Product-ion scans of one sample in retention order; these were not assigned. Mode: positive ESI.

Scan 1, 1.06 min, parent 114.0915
97.0659:18 114.0911:100

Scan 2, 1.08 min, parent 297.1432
97.0678:19 121.0467:34 121.0654:25 139.0476:16 177.0855:18 190.0990:17 235.1106:17 279.1327:27 295.1355:27 297.1447:100

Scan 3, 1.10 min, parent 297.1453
175.1813:16 177.1240:14 178.0927:15 207.1140:16 235.1107:16 279.1318:46 280.1487:13 289.1551:13 295.1288:13 297.1438:100

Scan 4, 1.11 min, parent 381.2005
133.0860:19 188.0706:100 189.0736:35 189.0955:21 205.0982:69 206.1044:31 210.1285:19 251.1154:21 321.1475:29 323.1508:23

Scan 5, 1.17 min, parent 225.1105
83.0227:29 113.1276:23 127.1101:23 147.1187:18 173.1183:27 203.0331:19 206.0750:17 208.0925:18 209.1533:23 225.1083:100

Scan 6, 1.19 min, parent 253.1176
101.0616:25 105.0706:22 133.1089:25 136.0753:21 187.0171:21 211.0821:26 235.0537:32 235.1055:35 251.1248:22 253.1176:100

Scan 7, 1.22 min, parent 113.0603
85.0563:19 113.0581:100

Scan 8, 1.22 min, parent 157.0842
109.0660:17 111.0801:25 115.0418:22 121.1004:20 139.0838:23 140.0814:28 141.0566:13 141.0891:32 142.0517:25 157.0831:100

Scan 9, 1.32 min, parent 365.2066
114.0934:10 159.0922:19 170.0665:11 185.1130:10 188.0708:75 205.0727:18 205.0986:100 228.1339:11 233.1574:12 349.1369:13

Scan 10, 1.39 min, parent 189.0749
115.0741:46 118.0670:44 146.0605:100 147.0660:46 160.0760:51 170.0567:83 170.0793:47 171.0859:39 172.0954:42 177.0500:37

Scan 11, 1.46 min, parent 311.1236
106.0527:23 109.0348:29 109.0680:24 123.0763:21 125.0973:22 157.0689:21 223.1083:26 271.1671:21 295.1092:26 311.1235:100

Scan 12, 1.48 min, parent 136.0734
113.4371:5 136.0738:100

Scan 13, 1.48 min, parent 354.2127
110.0730:24 114.0977:25 139.1099:27 183.1018:51 193.0845:28 199.1372:25 248.1758:32 251.0935:25 310.1733:26 354.2124:100

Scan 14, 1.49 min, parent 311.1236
99.1153:22 101.0638:30 110.0709:32 114.0914:23 120.0771:22 136.0453:25 139.0524:30 199.0603:27 267.1783:23 311.1231:100

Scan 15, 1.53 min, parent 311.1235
139.0484:46 156.0769:23 159.0541:23 229.1210:34 237.9309:25 266.1843:25 267.1644:24 293.1777:25 294.1162:24 311.1226:100

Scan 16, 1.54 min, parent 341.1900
138.0639:32 139.0343:25 163.0777:31 179.0809:25 181.0838:95 183.0978:100 196.0925:29 229.1201:27 236.0961:26 332.1655:25

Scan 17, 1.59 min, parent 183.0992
116.0652:15 125.0592:23 137.1274:15 145.0534:12 147.0848:18 155.1060:17 162.0040:13 165.0940:18 166.0902:12 183.0990:100

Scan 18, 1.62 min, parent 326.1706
93.0490:26 98.0593:31 124.0841:48 143.1077:27 156.0774:58 203.1410:32 250.2106:26 264.1692:31 281.1551:29 326.1734:100

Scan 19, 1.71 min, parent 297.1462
106.0528:17 121.0398:17 173.0729:32 177.0873:56 237.1212:22 238.1405:17 257.2527:20 263.0343:16 279.1289:57 297.1438:100

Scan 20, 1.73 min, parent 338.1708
121.0357:14 219.1078:15 221.1732:15 223.1322:14 258.1380:14 265.1537:31 267.1606:17 302.1110:15 321.1107:23 338.1720:100

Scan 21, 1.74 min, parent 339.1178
115.0910:33 130.0887:35 156.0810:46 219.1078:32 226.1618:30 265.1564:100 287.1064:30 308.0521:35 321.1071:57 339.1198:82

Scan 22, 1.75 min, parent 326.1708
86.0955:14 112.0888:15 165.0704:14 182.0828:17 183.1054:18 211.1287:15 249.0937:14 263.1410:15 307.1409:16 326.1717:100

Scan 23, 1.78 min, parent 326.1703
100.1151:10 110.0724:11 184.0878:10 201.1027:10 246.1544:10 298.6774:14 308.1357:11 318.0950:10 324.1546:15 326.1729:100

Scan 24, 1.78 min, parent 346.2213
101.0198:20 102.0912:42 172.1008:22 175.1202:26 176.1080:30 191.0809:24 235.0836:24 299.2731:23 330.2001:26 346.2239:100

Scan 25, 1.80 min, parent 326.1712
124.0949:14 140.0698:14 152.1048:15 165.0985:22 172.0666:16 194.0930:17 246.1546:17 281.1530:14 282.1800:19 326.1706:100

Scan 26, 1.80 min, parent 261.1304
95.0653:12 102.0578:18 115.1146:13 167.0963:16 174.1023:12 182.0585:12 200.1349:12 216.0940:11 220.0848:28 261.1310:100

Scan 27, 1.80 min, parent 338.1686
99.0815:19 166.0826:13 178.0423:12 235.1169:16 265.1580:47 275.1501:12 279.1458:36 319.1328:16 320.1900:13 338.1705:100

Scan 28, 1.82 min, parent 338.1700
86.0954:15 116.0867:16 181.0630:15 201.1053:15 265.1550:40 276.1735:15 279.1391:25 294.1736:21 319.1317:27 338.1728:100

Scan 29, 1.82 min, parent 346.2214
102.0910:27 123.1150:19 130.0957:14 159.0621:15 163.0857:15 178.1060:15 182.0854:15 182.9275:15 186.0816:14 346.2234:100

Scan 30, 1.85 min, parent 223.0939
111.0552:78 125.0932:84 137.0274:100 150.0074:92 163.1063:78 166.1264:92 176.0711:81 187.1455:76 211.1115:70 213.0982:84

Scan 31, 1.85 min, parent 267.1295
121.0437:11 129.0531:10 183.0975:13 189.0985:10 203.0788:10 209.0419:10 215.0592:12 231.1158:10 245.1182:10 267.1310:100

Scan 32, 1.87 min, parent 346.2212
102.0912:15 141.1278:7 145.0512:7 158.0950:8 184.1714:9 188.1302:7 233.0816:8 258.0904:10 341.1111:8 346.2235:100

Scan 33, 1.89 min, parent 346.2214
102.0919:27 123.1141:7 133.0905:8 175.1178:8 188.1300:8 217.1520:12 259.1092:8 298.0852:9 299.1555:8 346.2226:100

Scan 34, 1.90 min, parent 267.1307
94.0737:14 112.0882:15 115.0740:12 186.0190:15 190.1265:19 197.1177:13 211.1603:15 212.1135:15 251.1880:19 267.1319:100

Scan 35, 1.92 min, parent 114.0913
113.0627:6 113.0916:11 114.0509:9 114.0911:100

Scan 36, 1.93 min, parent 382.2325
105.0707:15 176.1104:15 182.0505:16 187.1098:18 220.0700:15 223.0933:20 260.1772:16 330.1695:15 364.2241:21 382.2348:100

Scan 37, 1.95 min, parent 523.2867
194.0624:21 197.0905:20 226.1538:39 265.1163:19 283.1552:26 326.1818:19 327.1403:20 329.1171:20 462.2394:20 523.2850:100

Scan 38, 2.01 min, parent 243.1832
101.0237:12 102.0917:100 103.0927:9 123.1181:38 137.0972:9 157.1091:8 183.1023:19 207.1371:11 225.0871:23 243.1824:75

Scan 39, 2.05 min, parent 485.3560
99.0853:18 119.0817:18 176.1022:21 196.1178:29 246.1302:20 297.1282:20 299.1404:29 302.2004:33 334.1689:18 485.3560:100

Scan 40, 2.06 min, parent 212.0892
83.0498:13 105.0295:13 113.0211:13 123.0410:13 135.0781:15 150.0630:14 158.0262:13 168.1031:13 178.1244:13 212.0911:100

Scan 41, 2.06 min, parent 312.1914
178.1244:10 221.1613:23 248.1752:12 251.1656:12 266.1861:21 267.2019:10 293.1415:18 293.1679:10 299.8237:10 312.1922:100

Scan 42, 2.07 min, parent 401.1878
112.0856:34 120.0856:30 147.1136:30 202.1009:40 212.0888:100 239.0968:30 241.0995:34 299.2515:33 303.1709:31 322.9214:32

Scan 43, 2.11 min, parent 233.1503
111.0803:10 172.1213:13 179.1043:12 181.1248:10 187.1046:10 188.1083:12 188.1179:11 196.1106:10 217.1029:11 233.1500:100

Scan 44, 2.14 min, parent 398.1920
125.0152:15 147.0778:14 156.1297:15 183.1123:14 193.0791:14 289.1385:14 379.1912:24 393.9428:15 396.1805:32 398.1920:100

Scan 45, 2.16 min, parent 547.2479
158.1194:36 187.1107:27 201.1236:100 280.1625:29 285.1718:27 325.1658:94 329.1950:27 337.1024:25 487.2122:29 540.2800:25

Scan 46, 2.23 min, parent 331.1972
137.0612:78 155.0491:55 159.0797:41 161.0931:50 167.0713:72 175.0971:46 182.0918:43 200.1029:100 312.1864:49 331.2002:43

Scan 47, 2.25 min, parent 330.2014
116.0727:31 131.1175:23 137.0605:32 149.0603:49 167.0724:53 200.1042:87 243.0518:21 253.1138:30 296.1971:23 330.1997:100

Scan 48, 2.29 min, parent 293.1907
84.0803:18 102.0913:40 110.0729:15 123.1163:29 145.0485:25 184.1686:19 193.1394:63 202.1079:100 203.1100:20 293.1926:64

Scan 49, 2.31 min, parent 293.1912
102.0896:30 123.1153:18 152.1343:18 169.1223:18 193.1399:30 202.1071:44 206.1552:17 235.1018:17 267.1393:19 293.1891:100

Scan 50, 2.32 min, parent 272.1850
123.1151:15 136.1197:14 176.1158:13 191.1303:14 192.1531:16 202.1092:20 241.0969:14 251.0115:13 255.1252:13 272.1865:100

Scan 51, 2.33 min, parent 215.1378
84.0473:15 137.0994:16 139.0706:19 149.0792:13 151.1066:12 155.1081:12 179.1172:12 185.0722:13 193.0925:15 215.1364:100

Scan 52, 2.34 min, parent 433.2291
159.1147:15 175.0715:17 185.0552:19 231.1720:27 284.1238:100 285.1252:24 302.1353:78 303.1358:21 373.1482:16 433.2247:46

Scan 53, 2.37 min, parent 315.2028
149.0602:28 175.1200:20 189.0788:21 190.0852:15 208.0865:15 230.0598:14 232.1366:14 283.1450:17 313.1233:16 315.2024:100

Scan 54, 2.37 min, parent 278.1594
95.0529:24 97.1070:24 107.0847:24 156.0707:31 217.1620:40 225.1446:27 239.1615:26 259.1371:29 261.1704:27 278.1624:100

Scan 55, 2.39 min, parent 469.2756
181.0845:31 241.1618:46 251.1266:100 252.1250:35 281.1369:57 282.1410:31 283.1499:33 303.0987:27 364.1974:28 450.2041:28

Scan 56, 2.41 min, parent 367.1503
93.0700:22 139.0539:34 149.1059:24 209.0747:27 237.0842:23 287.1360:25 291.1495:25 304.1702:28 365.2923:21 367.1517:100

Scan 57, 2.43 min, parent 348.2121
113.0609:16 154.1262:14 159.0757:33 159.1221:15 172.1337:100 173.1326:19 190.1389:15 241.0500:18 276.1317:15 348.2099:27

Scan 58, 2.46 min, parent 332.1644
194.1172:23 196.1347:20 209.0703:24 252.1493:32 288.1298:31 288.1721:49 297.1850:20 322.0848:21 330.2412:40 332.1607:100

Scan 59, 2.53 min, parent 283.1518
96.0875:20 115.0887:19 151.0408:20 197.0704:37 209.0706:22 240.1949:24 247.1341:21 260.0856:20 265.1443:41 283.1497:100

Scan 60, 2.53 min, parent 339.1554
101.1078:7 110.1023:8 139.0470:12 148.1084:8 159.1149:7 215.1321:7 316.0770:9 321.1383:17 337.1028:11 339.1544:100

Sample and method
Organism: Homo sapiens
Acquired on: maXis
Method: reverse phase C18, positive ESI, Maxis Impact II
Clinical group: healthy
Material: skin swab, upper back
Time: Week 11
Dataset: Lululemon clothes study
Tags: clothes, beauty
MassIVE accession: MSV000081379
